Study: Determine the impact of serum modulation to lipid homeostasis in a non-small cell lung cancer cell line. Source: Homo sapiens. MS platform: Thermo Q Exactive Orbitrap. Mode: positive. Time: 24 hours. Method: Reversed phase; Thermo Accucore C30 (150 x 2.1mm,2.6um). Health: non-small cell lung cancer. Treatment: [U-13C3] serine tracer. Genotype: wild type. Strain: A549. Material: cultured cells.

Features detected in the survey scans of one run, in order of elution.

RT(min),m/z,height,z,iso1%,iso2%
17.41,1065.847,2.3e5,2,148,-
17.41,777.556,2.2e5,-,-,-
17.41,1129.337,2.2e5,-,-,-
17.41,1131.322,2.1e5,-,-,-
17.41,941.671,2.1e5,1,62,-
17.41,723.048,1.8e5,2,59,-
17.41,823.582,1.8e5,-,-,-
17.41,1119.326,1.6e5,2,93,-
17.41,768.578,1.5e5,-,-,-
17.41,388.393,1.4e5,-,-,-
17.41,343.294,1.3e5,-,-,-
17.41,615.449,1.1e5,-,-,-
17.42,795.548,2.0e5,-,-,-
17.42,712.336,1.8e5,-,-,-
17.42,622.480,1.3e5,-,-,-
17.42,556.441,1.2e5,-,-,-
17.43,727.037,5.9e5,1,60,-
17.43,716.545,4.7e5,2,105,-
17.43,666.482,2.0e5,-,-,-
17.43,590.228,2.0e5,-,-,-
17.43,338.216,1.8e5,-,-,-
17.44,745.495,7.4e5,-,-,-
17.44,1080.803,2.6e5,-,-,-
17.44,1078.316,2.4e5,2,154,-
17.44,870.539,2.3e5,1,51,-
17.44,813.536,2.2e5,1,59,-
17.44,1067.327,2.2e5,2,185,-
17.44,797.508,2.0e5,-,-,-
17.44,678.541,1.9e5,1,61,-
17.44,556.172,1.5e5,-,-,-
17.44,285.184,1.2e5,-,-,-
17.45,1069.310,3.2e5,1,51,-
17.45,811.592,1.6e5,-,-,-
17.45,572.398,1.1e5,-,-,-
17.45,718.050,1.1e5,-,-,-
17.45,425.310,1.1e5,-,-,-
17.45,724.516,9.9e4,-,-,-
17.46,716.045,7.0e5,-,-,-
17.46,727.538,3.6e5,2,100,-
17.46,544.456,3.4e5,-,-,-
